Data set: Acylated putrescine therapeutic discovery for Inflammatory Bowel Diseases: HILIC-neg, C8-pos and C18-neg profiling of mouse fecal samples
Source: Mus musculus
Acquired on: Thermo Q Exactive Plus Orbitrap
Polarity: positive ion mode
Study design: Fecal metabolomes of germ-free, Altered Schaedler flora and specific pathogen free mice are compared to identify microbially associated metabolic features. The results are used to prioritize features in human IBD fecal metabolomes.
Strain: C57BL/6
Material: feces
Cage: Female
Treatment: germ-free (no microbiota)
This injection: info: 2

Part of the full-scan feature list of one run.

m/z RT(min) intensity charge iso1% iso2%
399.347 6.89 3.6e5 - - -
775.888 6.89 3.2e5 3 114 -
639.472 6.90 8.5e5 3 59 -
653.813 6.90 7.9e5 3 107 -
600.449 6.91 3.7e5 - - -
575.419 6.91 3.5e5 2 75 -
439.354 6.91 3.7e5 1 33 -
677.820 6.91 3.1e5 3 121 -
639.138 6.92 8.5e5 1 30 -
761.213 6.92 4.0e5 3 102 -
463.378 6.92 3.4e5 - - -
747.207 6.93 3.5e5 - - -
624.463 6.93 7.4e5 1 30 -
575.669 6.93 4.2e5 2 42 -
564.663 6.93 3.7e5 - - -
746.872 6.93 6.0e5 - - -
663.144 6.93 3.4e5 3 104 -
928.179 6.94 3.0e5 - - -
624.797 6.94 8.3e5 3 57 -
732.197 6.94 6.1e5 3 67 -
609.787 6.95 8.3e5 3 109 -
648.804 6.95 3.8e5 3 59 -
516.477 6.95 4.5e5 - - -
746.538 6.95 4.3e5 - - -
927.678 6.95 3.2e5 - - -
905.664 6.96 4.0e5 1 69 -
553.656 6.96 3.6e5 - - -
731.862 6.97 5.4e5 - - -
884.153 6.97 4.5e5 2 55 -
397.346 6.97 1.7e6 1 31 -
542.650 6.97 3.2e5 2 34 -
400.378 6.98 4.5e5 1 28 -
648.469 6.98 3.7e5 - - -
702.512 6.98 7.3e5 - - -
581.106 6.98 4.8e5 - - -
682.577 6.98 3.2e5 1 48 -
717.856 6.99 5.2e5 - - -
503.371 6.99 4.7e5 1 31 -
633.794 6.99 3.8e5 3 97 -
906.166 6.99 3.8e5 - - -
619.119 6.99 3.6e5 3 83 -
542.399 6.99 3.5e5 - - -
419.328 6.99 3.5e5 - - -
883.652 6.99 5.3e5 - - -
595.112 7.00 8.4e5 3 101 -
717.187 7.00 6.4e5 - - -
623.200 7.00 3.3e5 2 45 -
553.405 7.00 3.1e5 - - -
814.526 7.01 6.4e5 1 51 17
595.781 7.01 5.1e5 - - -
702.846 7.01 8.1e5 3 67 -
717.521 7.01 6.9e5 - - -
861.638 7.01 6.5e5 1 49 -
615.368 7.01 3.1e5 - - -
393.334 7.01 8.8e5 1 23 -
687.836 7.01 8.7e5 3 101 -
617.418 7.01 6.2e5 1 41 -
399.398 7.01 4.8e5 1 36 -
383.331 7.02 1.5e6 1 28 -
421.383 7.02 1.2e6 1 33 -
580.437 7.02 8.3e5 3 97 -
579.462 7.02 4.1e5 1 37 -
488.446 7.02 3.1e5 1 36 -
440.397 7.02 9.0e5 - - -
692.468 7.03 3.8e5 - - -
612.193 7.03 3.2e5 - - -
390.394 7.04 1.5e6 1 27 -
839.626 7.04 1.5e6 1 52 -
566.096 7.04 1.3e6 3 55 -
862.140 7.04 6.5e5 - - -
688.505 7.04 5.5e5 - - -
325.310 7.04 4.5e5 - - -
608.432 7.04 4.1e5 1 38 -
404.410 7.04 3.1e5 - - -
841.130 7.04 3.0e5 - - -
673.161 7.04 9.5e5 3 101 -
601.187 7.04 4.7e5 - - -
445.367 7.04 3.3e5 1 36 -
371.400 7.05 7.9e5 1 27 -
553.441 7.05 3.3e5 1 39 -
590.180 7.06 4.8e5 - - -
575.422 7.06 4.3e5 1 35 -
674.164 7.06 3.2e5 - - -
464.410 7.06 6.0e5 1 32 -
469.365 7.06 5.7e5 1 36 -
447.383 7.06 3.5e5 1 34 -
934.641 7.07 4.8e5 1 67 24
939.596 7.07 3.7e5 1 59 26
578.923 7.07 3.8e5 2 98 -
795.571 7.07 3.7e5 - - -
589.929 7.07 3.5e5 2 110 -
780.561 7.08 3.7e5 3 133 -
600.936 7.08 3.4e5 - - -
565.762 7.08 1.4e6 - - -
840.127 7.08 1.3e6 - - -
658.486 7.08 1.2e6 3 96 -
579.174 7.08 4.5e5 2 39 -
765.885 7.08 4.3e5 3 145 -
956.699 7.08 3.1e5 1 70 -
682.492 7.09 3.2e5 3 94 -
568.167 7.09 4.4e5 - - -
643.810 7.10 1.1e6 3 119 -
567.916 7.10 3.4e5 - - -
751.210 7.11 5.1e5 3 121 -
934.686 7.11 3.9e5 - - -
498.346 7.11 3.4e5 - - -
668.151 7.11 3.3e5 - - -
409.347 7.12 4.2e5 - - -
957.200 7.12 3.3e5 - - -
629.135 7.13 1.0e6 3 116 -
556.910 7.13 3.9e5 - - -
630.138 7.13 3.2e5 - - -
653.142 7.13 3.4e5 - - -
667.817 7.13 3.1e5 - - -
557.161 7.14 5.0e5 - - -
637.710 7.14 3.0e5 - - -
421.365 7.14 1.6e6 1 29 -
736.535 7.14 6.5e5 3 106 -
416.410 7.14 4.6e5 1 27 -
546.154 7.14 4.2e5 - - -
935.188 7.14 4.0e5 1 34 -
467.386 7.14 3.8e5 - - -
397.415 7.14 7.4e5 1 37 -
399.383 7.14 3.4e5 1 24 -
557.412 7.14 3.0e5 - - -
653.477 7.15 4.5e5 1 22 -
737.204 7.16 4.8e5 - - -
721.859 7.17 7.2e5 3 115 -
614.460 7.17 1.1e6 3 106 -
534.897 7.17 3.2e5 2 102 -
431.352 7.18 1.4e6 1 32 -
707.184 7.18 8.4e5 1 37 -
453.370 7.18 6.1e5 1 36 -
912.673 7.18 4.7e5 2 106 -
626.704 7.18 3.9e5 - - -
545.903 7.18 3.3e5 2 85 -
599.784 7.18 1.1e6 1 26 -
707.853 7.18 6.2e5 - - -
890.660 7.18 6.0e5 1 55 -
407.329 7.19 1.5e6 1 31 -
692.843 7.19 1.2e6 - - -
600.119 7.19 1.1e6 3 78 -
615.697 7.19 4.6e5 2 45 -
537.313 7.20 9.8e5 1 41 -
707.519 7.20 9.4e5 1 17 -
891.161 7.20 6.0e5 2 55 -
554.340 7.20 3.3e5 1 42 -
559.295 7.20 3.1e5 1 36 -
585.778 7.20 1.0e6 - - -
432.405 7.20 9.1e5 1 29 -
604.942 7.20 3.3e5 - - -
415.378 7.21 8.2e5 1 20 -
615.948 7.21 3.4e5 - - -
535.148 7.21 3.3e5 - - -
524.141 7.21 3.2e5 2 45 -
868.647 7.22 1.4e6 2 100 -
692.509 7.22 9.4e5 1 32 -
541.539 7.22 8.7e5 - - -
693.177 7.22 6.9e5 - - -
604.691 7.22 4.4e5 - - -
604.437 7.22 3.2e5 - - -
585.444 7.22 1.7e6 - - -
397.347 7.22 1.2e6 1 32 -
397.383 7.22 5.9e5 1 30 -
552.428 7.22 5.6e5 - - -
564.462 7.22 3.3e5 1 40 -
523.890 7.22 3.1e5 - - -
800.243 7.22 4.1e5 - - -
678.502 7.23 7.9e5 - - -
677.833 7.23 1.1e6 1 36 -
569.416 7.23 7.3e5 1 37 -
593.684 7.23 4.9e5 - - -
785.233 7.23 4.4e5 3 107 -
771.226 7.24 4.0e5 - - -
593.935 7.25 3.9e5 - - -
663.158 7.25 1.3e6 3 105 -
678.168 7.25 1.2e6 1 14 -
985.721 7.25 3.0e5 2 116 -
582.678 7.26 5.4e5 2 36 -
571.421 7.26 3.9e5 - - -
653.454 7.26 4.4e5 1 53 -
568.428 7.26 1.3e6 - - -
478.426 7.26 7.0e5 1 31 -
571.671 7.26 5.8e5 - - -
770.558 7.26 4.8e5 - - -
682.448 7.26 4.1e5 1 39 -
593.434 7.26 3.9e5 - - -
599.447 7.27 1.0e6 - - -
582.427 7.27 3.9e5 2 110 -
664.161 7.27 3.8e5 3 63 -
652.221 7.27 3.0e5 2 47 -
770.892 7.29 6.0e5 - - -
755.882 7.29 5.7e5 1 46 -
672.824 7.29 3.0e5 - - -
447.347 7.29 1.2e6 1 30 -
648.483 7.30 1.4e6 3 114 -
469.330 7.30 6.3e5 - - -
963.707 7.30 4.1e5 2 100 -
549.909 7.30 3.6e5 - - -
756.216 7.30 7.3e5 - - -
